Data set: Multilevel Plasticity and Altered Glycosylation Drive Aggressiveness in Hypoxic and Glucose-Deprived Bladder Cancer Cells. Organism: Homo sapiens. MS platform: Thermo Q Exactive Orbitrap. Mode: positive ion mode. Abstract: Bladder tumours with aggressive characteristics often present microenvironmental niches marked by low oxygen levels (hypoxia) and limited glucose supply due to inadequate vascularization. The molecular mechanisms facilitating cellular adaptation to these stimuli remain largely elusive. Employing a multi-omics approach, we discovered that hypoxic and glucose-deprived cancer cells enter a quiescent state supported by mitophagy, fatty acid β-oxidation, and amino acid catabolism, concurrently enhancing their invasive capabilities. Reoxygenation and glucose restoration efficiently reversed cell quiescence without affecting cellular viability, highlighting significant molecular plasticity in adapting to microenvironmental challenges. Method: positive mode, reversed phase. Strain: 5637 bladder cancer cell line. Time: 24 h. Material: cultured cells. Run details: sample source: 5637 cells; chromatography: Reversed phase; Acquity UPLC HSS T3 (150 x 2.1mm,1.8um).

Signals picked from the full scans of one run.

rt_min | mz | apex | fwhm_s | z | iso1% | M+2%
6.06 | 291.0711 | 9.7e4 | 5 | - | - | -
6.06 | 302.9139 | 8.8e4 | 58 | - | - | -
6.08 | 158.0364 | 2.1e5 | 16 | - | - | -
6.08 | 164.0632 | 1.8e5 | 8 | - | - | -
6.08 | 74.5313 | 1.1e5 | 65 | - | - | -
6.08 | 289.9268 | 7.8e4 | 13 | - | - | -
6.08 | 108.0449 | 7.6e4 | 18 | - | - | -
6.10 | 96.9724 | 1.9e5 | 288 | - | - | -
6.10 | 166.0226 | 1.3e5 | 21 | - | - | -
6.10 | 154.9670 | 9.2e4 | 56 | - | - | -
6.12 | 200.9958 | 2.7e5 | 231 | - | - | -
6.12 | 168.1244 | 9.9e4 | 36 | - | - | -
6.12 | 113.9606 | 9.0e4 | 31 | - | - | -
6.12 | 158.9488 | 7.0e4 | 13 | - | - | -
6.12 | 204.0003 | 6.7e4 | 8 | - | - | -
6.14 | 441.3685 | 2.3e5 | 8 | - | - | -
6.14 | 209.1537 | 2.0e5 | 13 | - | - | -
6.14 | 243.0838 | 1.3e5 | 18 | - | - | -
6.14 | 102.0620 | 8.4e4 | 12 | - | - | -
6.14 | 82.0198 | 7.2e4 | 11 | - | - | -
6.14 | 167.0704 | 7.0e4 | 12 | - | - | -
6.16 | 115.9643 | 1.6e5 | 13 | - | - | -
6.16 | 415.2113 | 1.6e5 | 8 | - | - | -
6.16 | 239.1642 | 8.9e4 | 9 | - | - | -
6.16 | 127.9540 | 7.4e4 | 23 | - | - | -
6.16 | 167.9821 | 6.9e4 | 16 | - | - | -
6.16 | 453.1674 | 6.4e4 | 5 | - | - | -
6.18 | 404.3369 | 1.0e5 | 11 | - | - | -
6.18 | 206.1177 | 7.3e4 | 22 | - | - | -
6.18 | 125.9809 | 7.2e4 | 23 | - | - | -
6.18 | 130.4920 | 7.2e4 | 31 | - | - | -
6.20 | 148.9772 | 1.2e5 | 66 | - | - | -
6.22 | 83.5177 | 1.5e5 | 193 | - | - | -
6.22 | 302.3052 | 1.4e5 | 11 | - | - | -
6.22 | 416.8499 | 7.3e4 | 11 | - | - | -
6.22 | 164.1265 | 7.3e4 | 20 | - | - | -
6.22 | 181.1588 | 6.8e4 | 8 | - | - | -
6.22 | 174.1146 | 6.2e4 | 32 | - | - | -
6.24 | 90.0090 | 2.7e5 | 10 | - | - | -
6.24 | 111.5412 | 9.7e4 | 186 | - | - | -
6.24 | 186.9811 | 7.4e4 | 38 | - | - | -
6.24 | 129.1275 | 6.6e4 | 9 | - | - | -
6.27 | 99.0142 | 3.5e5 | 19 | - | - | -
6.27 | 333.1097 | 2.8e5 | 9 | - | - | -
6.27 | 295.1539 | 2.0e5 | 9 | - | - | -
6.27 | 124.0439 | 1.8e5 | 369 | - | - | -
6.27 | 350.9869 | 1.7e5 | 10 | - | - | -
6.27 | 364.9640 | 1.3e5 | 6 | - | - | -
6.27 | 143.0491 | 1.1e5 | 33 | - | - | -
6.27 | 301.1618 | 1.0e5 | 6 | - | - | -
6.27 | 366.9611 | 9.2e4 | 9 | - | - | -
6.27 | 213.9830 | 7.3e4 | 24 | - | - | -
6.27 | 192.0619 | 7.1e4 | 60 | - | - | -
6.27 | 169.9978 | 6.8e4 | 27 | - | - | -
6.27 | 289.9269 | 6.3e4 | 18 | - | - | -
6.29 | 348.9899 | 1.9e5 | 10 | - | - | -
6.29 | 102.0393 | 1.4e5 | 14 | - | - | -
6.29 | 195.1018 | 9.7e4 | 118 | - | - | -
6.29 | 498.4597 | 8.4e4 | 9 | - | - | -
6.29 | 174.9921 | 7.9e4 | 5 | - | - | -
6.29 | 167.1431 | 7.1e4 | 25 | - | - | -
6.29 | 183.1380 | 5.9e4 | 15 | - | - | -
6.31 | 152.0361 | 2.5e5 | 386 | - | - | -
6.31 | 251.0001 | 2.5e5 | 10 | - | - | -
6.31 | 136.0164 | 2.1e5 | 126 | - | - | -
6.31 | 252.9971 | 1.7e5 | 9 | - | - | -
6.31 | 154.9837 | 1.5e5 | 46 | - | - | -
6.31 | 98.9846 | 1.1e5 | 9 | - | - | -
6.31 | 295.9684 | 8.5e4 | 173 | - | - | -
6.31 | 110.0165 | 7.6e4 | 14 | - | - | -
6.31 | 321.8988 | 7.1e4 | 24 | - | - | -
6.33 | 255.1953 | 9.8e4 | 8 | - | - | -
6.33 | 101.9848 | 9.4e4 | 176 | - | - | -
6.35 | 115.9643 | 1.6e5 | 9 | - | - | -
6.35 | 102.0069 | 9.2e4 | 115 | - | - | -
6.35 | 91.0251 | 8.5e4 | 16 | - | - | -
6.37 | 205.0173 | 1.1e5 | 166 | - | - | -
6.39 | 164.1071 | 7.8e4 | 37 | - | - | -
6.39 | 183.0512 | 6.0e4 | 14 | - | - | -
6.39 | 205.1589 | 5.9e4 | 16 | - | - | -
6.39 | 168.0104 | 5.6e4 | 19 | - | - | -
6.42 | 108.0449 | 6.4e4 | 18 | - | - | -
6.44 | 137.9985 | 2.7e5 | 181 | - | - | -
6.44 | 110.0235 | 2.4e5 | 340 | - | - | -
6.44 | 125.9934 | 1.6e5 | 11 | - | - | -
6.44 | 190.9793 | 1.0e5 | 264 | - | - | -
6.44 | 102.1339 | 6.2e4 | 14 | - | - | -
6.46 | 342.1910 | 8.2e4 | 6 | - | - | -
6.46 | 115.9578 | 8.0e4 | 182 | - | - | -
6.46 | 314.3053 | 8.0e4 | 5 | - | - | -
6.46 | 158.9488 | 7.0e4 | 10 | - | - | -
6.46 | 149.0296 | 6.6e4 | 13 | - | - | -
6.46 | 145.9854 | 6.2e4 | 14 | - | - | -
6.48 | 197.1537 | 8.0e4 | 8 | - | - | -
6.48 | 103.0324 | 6.9e4 | 18 | - | - | -
6.48 | 211.1330 | 6.8e4 | 25 | - | - | -
6.50 | 135.9806 | 1.4e5 | 10 | - | - | -
6.50 | 113.9965 | 1.1e5 | 46 | - | - | -
6.50 | 195.1380 | 1.1e5 | 37 | - | - | -
6.50 | 114.0980 | 9.3e4 | 33 | - | - | -
6.50 | 223.1692 | 9.0e4 | 45 | - | - | -
6.50 | 150.0473 | 8.3e4 | 21 | - | - | -
6.50 | 140.4883 | 6.6e4 | 24 | - | - | -
6.50 | 177.0912 | 6.4e4 | 15 | - | - | -
6.50 | 163.0507 | 5.9e4 | 15 | - | - | -
6.52 | 136.0643 | 2.2e5 | 49 | - | - | -
6.52 | 102.0618 | 9.2e4 | 76 | - | - | -
6.52 | 153.9827 | 7.2e4 | 15 | - | - | -
6.52 | 199.9990 | 7.2e4 | 10 | - | - | -
6.52 | 141.9491 | 6.9e4 | 11 | - | - | -
6.52 | 112.9604 | 6.5e4 | 20 | - | - | -
6.54 | 182.9717 | 1.2e5 | 87 | - | - | -
6.54 | 167.0005 | 1.2e5 | 84 | - | - | -
6.54 | 167.0703 | 6.6e4 | 17 | - | - | -
6.56 | 143.0108 | 6.7e4 | 112 | - | - | -
6.58 | 468.3083 | 1.3e5 | 6 | - | - | -
6.60 | 514.3164 | 2.7e5 | 9 | 1 | 38 | -
6.60 | 155.0023 | 2.2e5 | 15 | - | - | -
6.60 | 235.0689 | 1.9e5 | 6 | - | - | -
6.60 | 386.3262 | 1.7e5 | 10 | - | - | -
6.60 | 105.4926 | 1.4e5 | 38 | - | - | -
6.60 | 418.3891 | 1.3e5 | 9 | - | - | -
6.60 | 113.9597 | 1.2e5 | 24 | - | - | -
6.60 | 84.0857 | 1.2e5 | 46 | - | - | -
6.60 | 206.1904 | 1.1e5 | 9 | - | - | -
6.60 | 499.1638 | 1.1e5 | 6 | - | - | -
6.60 | 210.5484 | 1.1e5 | 8 | - | - | -
6.60 | 425.0680 | 1.0e5 | 8 | - | - | -
6.60 | 315.1202 | 8.2e4 | 6 | - | - | -
6.60 | 110.0604 | 8.1e4 | 68 | - | - | -
6.60 | 82.0198 | 6.0e4 | 14 | - | - | -
6.62 | 263.1604 | 3.1e5 | 9 | - | - | -
6.62 | 286.3104 | 2.7e5 | 10 | - | - | -
6.62 | 90.0091 | 2.5e5 | 41 | - | - | -
6.62 | 254.0838 | 2.2e5 | 8 | - | - | -
6.62 | 384.0415 | 2.1e5 | 9 | - | - | -
6.62 | 110.0264 | 1.7e5 | 19 | - | - | -
6.62 | 306.2427 | 1.3e5 | 13 | - | - | -
6.62 | 255.5821 | 1.2e5 | 6 | - | - | -
6.62 | 293.1150 | 1.2e5 | 6 | - | - | -
6.62 | 320.1643 | 1.0e5 | 6 | - | - | -
6.62 | 421.2195 | 8.3e4 | 8 | - | - | -
6.62 | 141.1274 | 5.7e4 | 9 | - | - | -
6.65 | 346.3315 | 2.6e5 | 9 | - | - | -
6.65 | 368.0698 | 1.1e5 | 9 | - | - | -
6.65 | 140.0213 | 9.9e4 | 174 | - | - | -
6.65 | 195.0200 | 8.4e4 | 137 | - | - | -
6.65 | 89.0604 | 5.8e4 | 11 | - | - | -
6.67 | 99.0142 | 2.9e5 | 9 | - | - | -
6.67 | 280.2483 | 7.8e4 | 8 | - | - | -
6.67 | 195.1744 | 6.9e4 | 11 | - | - | -
6.67 | 183.0809 | 6.5e4 | 6 | - | - | -
6.69 | 154.9806 | 2.1e5 | 27 | - | - | -
6.69 | 154.4858 | 9.6e4 | 37 | - | - | -
6.69 | 263.2216 | 8.9e4 | 6 | - | - | -
6.71 | 424.3419 | 2.1e5 | 8 | - | - | -
6.71 | 135.9805 | 1.7e5 | 13 | - | - | -
6.71 | 448.3414 | 1.3e5 | 9 | - | - | -
6.71 | 200.0833 | 9.4e4 | 99 | - | - | -
6.71 | 211.1693 | 5.4e4 | 15 | - | - | -
6.73 | 94.5460 | 3.0e5 | 216 | - | - | -
6.73 | 110.0273 | 1.6e5 | 34 | - | - | -
6.73 | 123.0489 | 1.1e5 | 47 | - | - | -
6.73 | 192.0619 | 6.7e4 | 13 | - | - | -
6.75 | 110.0157 | 9.0e4 | 19 | - | - | -
6.75 | 79.0186 | 8.1e4 | 24 | - | - | -
6.75 | 340.3210 | 6.9e4 | 8 | - | - | -
6.75 | 141.9683 | 5.4e4 | 15 | - | - | -
6.77 | 98.5158 | 1.1e5 | 230 | - | - | -
6.77 | 198.1853 | 1.1e5 | 10 | - | - | -
6.77 | 171.9594 | 1.0e5 | 186 | - | - | -
6.77 | 328.3208 | 1.0e5 | 6 | - | - | -
6.77 | 127.9540 | 6.7e4 | 98 | - | - | -
6.80 | 99.0142 | 2.6e5 | 23 | - | - | -
6.80 | 113.9709 | 1.8e5 | 34 | - | - | -
6.80 | 110.0260 | 1.1e5 | 9 | - | - | -
6.80 | 129.1275 | 8.2e4 | 15 | - | - | -
6.80 | 91.0251 | 7.7e4 | 10 | - | - | -
6.80 | 417.8464 | 7.4e4 | 31 | - | - | -
6.80 | 253.1798 | 7.0e4 | 14 | - | - | -
6.80 | 213.1849 | 6.3e4 | 33 | - | - | -
6.80 | 90.5077 | 5.8e4 | 48 | - | - | -
6.80 | 188.1433 | 5.7e4 | 29 | - | - | -
6.82 | 113.9592 | 1.1e5 | 21 | - | - | -
6.82 | 102.0302 | 1.1e5 | 21 | - | - | -
6.82 | 177.0911 | 6.6e4 | 42 | - | - | -
6.84 | 155.0030 | 1.1e5 | 9 | - | - | -
6.84 | 412.3420 | 8.9e4 | 8 | - | - | -
6.84 | 117.9598 | 8.3e4 | 178 | - | - | -
6.84 | 163.4910 | 7.4e4 | 22 | - | - | -
6.84 | 149.0600 | 6.7e4 | 10 | - | - | -
6.84 | 166.9551 | 6.0e4 | 10 | - | - | -
6.84 | 141.9490 | 5.8e4 | 9 | - | - | -
6.84 | 84.0610 | 5.2e4 | 12 | - | - | -
6.86 | 407.7560 | 1.3e5 | 91 | - | - | -
6.86 | 179.1431 | 6.2e4 | 10 | - | - | -
6.86 | 137.0001 | 5.5e4 | 9 | - | - | -
6.88 | 113.9708 | 2.2e5 | 10 | - | - | -
6.88 | 356.3522 | 2.1e5 | 15 | - | - | -
6.88 | 263.1676 | 1.3e5 | 6 | - | - | -
6.88 | 152.0387 | 1.1e5 | 362 | - | - | -
6.88 | 109.0846 | 5.5e4 | 14 | - | - | -
6.90 | 102.0284 | 1.9e5 | 20 | - | - | -
6.90 | 90.5216 | 1.2e5 | 91 | - | - | -
6.90 | 257.0994 | 1.2e5 | 15 | - | - | -
6.90 | 84.0770 | 1.2e5 | 106 | - | - | -
6.90 | 114.0847 | 1.2e5 | 84 | - | - | -
6.90 | 81.5171 | 1.1e5 | 121 | - | - | -
6.90 | 174.1146 | 8.7e4 | 34 | - | - | -
6.90 | 260.9243 | 7.4e4 | 41 | - | - | -
6.90 | 123.0327 | 7.3e4 | 37 | - | - | -
6.90 | 153.9826 | 7.2e4 | 9 | - | - | -
6.90 | 102.1223 | 6.4e4 | 34 | - | - | -
6.92 | 95.0444 | 3.4e5 | 305 | - | - | -
6.92 | 198.9785 | 1.5e5 | 194 | - | - | -
6.92 | 401.8741 | 7.8e4 | 38 | - | - | -
6.95 | 90.5313 | 1.2e5 | 88 | - | - | -
6.95 | 114.0987 | 1.1e5 | 36 | - | - | -
6.95 | 81.5254 | 1.0e5 | 110 | - | - | -
6.95 | 205.1588 | 9.5e4 | 31 | - | - | -
6.95 | 112.0066 | 8.3e4 | 100 | - | - | -
6.95 | 112.9740 | 6.7e4 | 36 | - | - | -
6.95 | 192.9764 | 5.9e4 | 17 | - | - | -
6.95 | 229.8929 | 5.9e4 | 29 | - | - | -
6.95 | 107.0707 | 5.7e4 | 8 | - | - | -
6.97 | 239.9665 | 2.6e5 | 186 | - | - | -
6.97 | 249.1828 | 1.4e5 | 9 | - | - | -
6.97 | 191.1794 | 1.1e5 | 14 | - | - | -
6.97 | 168.9805 | 9.8e4 | 176 | - | - | -
6.97 | 244.2270 | 9.7e4 | 5 | - | - | -
6.97 | 143.0491 | 9.5e4 | 9 | - | - | -
6.97 | 219.1128 | 9.4e4 | 22 | - | - | -
6.97 | 149.1326 | 8.4e4 | 133 | - | - | -
6.97 | 193.1588 | 8.1e4 | 156 | - | - | -
6.97 | 181.1587 | 7.1e4 | 90 | - | - | -
6.97 | 86.0607 | 6.5e4 | 112 | - | - | -
6.99 | 136.0640 | 2.0e5 | 27 | - | - | -
6.99 | 112.0184 | 2.0e5 | 177 | - | - | -
6.99 | 306.2638 | 1.0e5 | 5 | - | - | -
6.99 | 108.0449 | 6.8e4 | 116 | - | - | -
6.99 | 165.0510 | 5.9e4 | 18 | - | - | -
6.99 | 213.9830 | 5.8e4 | 10 | - | - | -
6.99 | 84.1020 | 5.4e4 | 18 | - | - | -
7.01 | 151.1481 | 7.7e4 | 6 | - | - | -
7.01 | 167.1431 | 7.4e4 | 105 | - | - | -
7.01 | 216.1747 | 5.7e4 | 18 | - | - | -
7.01 | 175.1119 | 5.7e4 | 9 | - | - | -
7.01 | 90.5495 | 4.9e4 | 10 | - | - | -
7.03 | 450.3576 | 8.6e4 | 5 | - | - | -
7.03 | 247.5961 | 7.8e4 | 9 | - | - | -
7.03 | 331.0020 | 6.7e4 | 107 | - | - | -
7.03 | 186.0438 | 5.5e4 | 12 | - | - | -
7.05 | 432.2381 | 1.7e5 | 8 | - | - | -
7.05 | 392.2879 | 6.7e4 | 23 | - | - | -
7.07 | 494.3238 | 1.3e5 | 17 | - | - | -
7.07 | 393.7405 | 1.3e5 | 104 | - | - | -
7.07 | 460.2692 | 8.0e4 | 5 | - | - | -
7.07 | 408.2575 | 7.5e4 | 8 | - | - | -
7.07 | 125.9488 | 7.2e4 | 52 | - | - | -
7.07 | 109.9897 | 6.8e4 | 21 | - | - | -
7.07 | 123.0919 | 6.6e4 | 29 | - | - | -
7.09 | 231.1591 | 1.0e5 | 6 | - | - | -
7.09 | 401.2459 | 7.3e4 | 13 | - | - | -
7.09 | 113.9316 | 7.1e4 | 21 | - | - | -
7.09 | 139.0753 | 7.0e4 | 106 | - | - | -
7.09 | 164.1071 | 7.0e4 | 336 | - | - | -
7.09 | 179.1431 | 6.3e4 | 6 | - | - | -
7.11 | 195.1744 | 6.4e4 | 109 | - | - | -
7.11 | 321.8988 | 4.7e4 | 17 | - | - | -
7.14 | 311.9459 | 2.6e5 | 177 | - | - | -
7.14 | 136.0052 | 1.2e5 | 23 | - | - | -
7.14 | 447.3468 | 7.4e4 | 21 | - | - | -
7.14 | 74.5314 | 7.0e4 | 8 | - | - | -
7.14 | 143.0492 | 6.4e4 | 62 | - | - | -
7.14 | 141.1273 | 6.2e4 | 26 | - | - | -
7.16 | 315.1221 | 2.4e5 | 8 | - | - | -
7.16 | 184.9857 | 1.8e5 | 199 | - | - | -
7.16 | 116.0531 | 7.9e4 | 10 | - | - | -
7.16 | 95.0861 | 7.3e4 | 105 | - | - | -
7.16 | 166.0646 | 6.9e4 | 116 | - | - | -
7.16 | 110.0604 | 6.9e4 | 116 | - | - | -
7.16 | 154.1227 | 5.3e4 | 13 | - | - | -
7.16 | 232.9283 | 5.2e4 | 19 | - | - | -
7.18 | 321.1307 | 1.6e5 | 6 | - | - | -
7.18 | 353.0783 | 1.2e5 | 6 | - | - | -
7.18 | 332.1491 | 1.2e5 | 6 | - | - | -
7.18 | 138.0628 | 9.4e4 | 165 | - | - | -
7.18 | 238.9431 | 8.3e4 | 120 | - | - | -
7.18 | 129.1275 | 6.0e4 | 10 | - | - | -
7.18 | 109.0765 | 5.7e4 | 43 | - | - | -
7.18 | 416.8494 | 5.4e4 | 9 | - | - | -
7.20 | 135.9799 | 1.9e5 | 26 | - | - | -
7.20 | 189.1103 | 6.0e4 | 17 | - | - | -
7.20 | 166.9550 | 5.4e4 | 18 | - | - | -
7.20 | 114.0591 | 4.8e4 | 10 | - | - | -
7.22 | 136.0380 | 7.7e4 | 32 | - | - | -
7.22 | 156.1384 | 7.3e4 | 137 | - | - | -
7.22 | 385.9023 | 6.4e4 | 18 | - | - | -
7.22 | 203.1796 | 5.2e4 | 13 | - | - | -
7.24 | 400.2713 | 1.5e5 | 98 | - | - | -
7.24 | 109.0111 | 6.8e4 | 127 | - | - | -
7.24 | 102.0378 | 6.6e4 | 12 | - | - | -
7.24 | 149.0296 | 5.6e4 | 17 | - | - | -
7.24 | 284.3309 | 5.4e4 | 8 | - | - | -
7.27 | 102.0309 | 6.6e4 | 24 | - | - | -
7.27 | 229.2275 | 6.2e4 | 5 | - | - | -
7.27 | 734.5652 | 4.9e4 | 14 | - | - | -
7.29 | 104.0308 | 2.4e5 | 278 | - | - | -
7.29 | 331.2477 | 1.2e5 | 6 | - | - | -
7.31 | 526.2932 | 9.3e4 | 6 | - | - | -
7.31 | 371.2403 | 8.9e4 | 5 | - | - | -
7.31 | 159.1169 | 8.0e4 | 34 | - | - | -
7.31 | 89.5104 | 6.4e4 | 16 | - | - | -
7.31 | 179.1431 | 6.2e4 | 12 | - | - | -
7.31 | 130.0435 | 5.9e4 | 66 | - | - | -
7.31 | 71.9526 | 5.5e4 | 22 | - | - | -
7.31 | 165.0675 | 5.1e4 | 12 | - | - | -
7.31 | 174.0667 | 5.0e4 | 6 | - | - | -
7.31 | 97.5343 | 4.8e4 | 13 | - | - | -
7.33 | 201.1639 | 3.5e5 | 10 | 1 | 20 | -
7.33 | 342.3365 | 2.5e5 | 9 | 1 | 19 | -
7.33 | 161.1325 | 2.5e5 | 37 | - | - | -
7.33 | 141.9833 | 1.6e5 | 269 | - | - | -
7.33 | 178.1591 | 1.3e5 | 10 | - | - | -
7.33 | 275.1408 | 1.1e5 | 10 | - | - | -
7.33 | 90.0091 | 1.1e5 | 23 | - | - | -
7.33 | 372.7462 | 9.6e4 | 107 | - | - | -
7.33 | 103.0324 | 8.5e4 | 103 | - | - | -
7.33 | 145.1012 | 6.6e4 | 9 | - | - | -
7.35 | 502.2927 | 1.7e5 | 8 | - | - | -
7.35 | 354.2849 | 1.7e5 | 8 | - | - | -
7.35 | 254.2114 | 1.4e5 | 12 | - | - | -
7.35 | 270.6236 | 7.7e4 | 5 | - | - | -
7.35 | 172.1526 | 5.6e4 | 5 | - | - | -
7.35 | 257.9771 | 4.7e4 | 16 | - | - | -
7.37 | 273.1695 | 2.6e5 | 8 | - | - | -
7.37 | 250.1294 | 1.2e5 | 8 | - | - | -
7.37 | 290.1961 | 1.1e5 | 6 | - | - | -
7.37 | 295.1520 | 1.1e5 | 9 | - | - | -
7.37 | 158.9861 | 9.6e4 | 184 | - | - | -
7.37 | 151.0754 | 7.6e4 | 140 | - | - | -
7.37 | 408.2576 | 7.4e4 | 9 | - | - | -
7.39 | 309.1257 | 3.4e5 | 8 | - | - | -
7.39 | 293.1535 | 3.2e5 | 8 | - | - | -
7.39 | 223.0636 | 1.6e5 | 7 | - | - | -
7.39 | 308.1289 | 1.4e5 | 8 | - | - | -
7.39 | 252.1270 | 1.3e5 | 7 | - | - | -
7.39 | 277.1759 | 8.5e4 | 5 | - | - | -
7.39 | 520.3395 | 7.3e4 | 5 | - | - | -
7.39 | 113.9704 | 6.5e4 | 27 | - | - | -
7.39 | 171.1020 | 5.4e4 | 13 | - | - | -
7.39 | 211.0391 | 4.8e4 | 32 | - | - | -
7.42 | 139.9879 | 3.5e5 | 260 | - | - | -
7.42 | 544.3397 | 1.6e5 | 8 | - | - | -
7.42 | 446.4201 | 8.6e4 | 5 | - | - | -
7.42 | 148.9769 | 6.1e4 | 18 | - | - | -
7.42 | 114.1242 | 4.7e4 | 9 | - | - | -
7.44 | 466.3294 | 7.6e4 | 6 | - | - | -
7.44 | 91.0251 | 6.4e4 | 64 | - | - | -
7.44 | 142.9620 | 6.0e4 | 19 | - | - | -
7.44 | 279.1382 | 5.0e4 | 42 | - | - | -
7.44 | 186.1855 | 5.0e4 | 10 | - | - | -
7.44 | 84.1020 | 4.6e4 | 9 | - | - | -
7.46 | 284.2220 | 7.1e4 | 5 | - | - | -
7.46 | 197.1173 | 6.8e4 | 6 | - | - | -
7.46 | 109.0846 | 6.0e4 | 82 | - | - | -
7.48 | 253.1798 | 3.2e5 | 8 | - | - | -
7.48 | 314.3415 | 9.3e4 | 8 | - | - | -
7.48 | 452.3733 | 8.0e4 | 9 | - | - | -
7.48 | 125.9816 | 5.9e4 | 8 | - | - | -
7.48 | 233.2111 | 5.9e4 | 5 | - | - | -
7.48 | 102.0308 | 5.8e4 | 9 | - | - | -
7.48 | 240.1805 | 5.1e4 | 13 | - | - | -
7.50 | 277.2373 | 2.4e5 | 8 | - | - | -
7.50 | 294.2638 | 2.1e5 | 8 | - | - | -
7.50 | 204.0003 | 6.5e4 | 63 | - | - | -
7.52 | 374.3628 | 2.8e5 | 8 | - | - | -
7.52 | 180.0445 | 8.1e4 | 154 | - | - | -
7.52 | 194.0801 | 4.9e4 | 10 | - | - | -
7.52 | 90.5036 | 4.6e4 | 18 | - | - | -
7.52 | 109.9898 | 4.5e4 | 6 | - | - | -
7.55 | 156.9908 | 2.0e5 | 243 | - | - | -
7.55 | 437.1932 | 1.5e5 | 6 | - | - | -
7.55 | 273.9548 | 6.1e4 | 70 | - | - | -
7.55 | 131.0857 | 4.6e4 | 12 | - | - | -
7.57 | 154.9967 | 1.1e5 | 64 | - | - | -
7.57 | 219.1955 | 9.4e4 | 7 | - | - | -
7.57 | 79.0187 | 5.5e4 | 16 | - | - | -
7.59 | 496.3396 | 2.8e5 | 8 | 1 | 30 | -
7.59 | 197.1538 | 8.4e4 | 106 | - | - | -
7.59 | 288.1598 | 7.2e4 | 5 | - | - | -
7.59 | 83.0862 | 4.9e4 | 14 | - | - | -
7.59 | 84.0610 | 4.7e4 | 20 | - | - | -
7.59 | 179.1431 | 4.4e4 | 17 | - | - | -
7.59 | 149.0296 | 4.2e4 | 9 | - | - | -
7.59 | 398.7617 | 4.0e4 | 10 | - | - | -
7.61 | 267.6470 | 9.1e4 | 5 | - | - | -
7.61 | 102.0378 | 5.7e4 | 17 | - | - | -
7.61 | 528.3088 | 5.6e4 | 5 | - | - | -
7.61 | 206.1177 | 5.1e4 | 48 | - | - | -
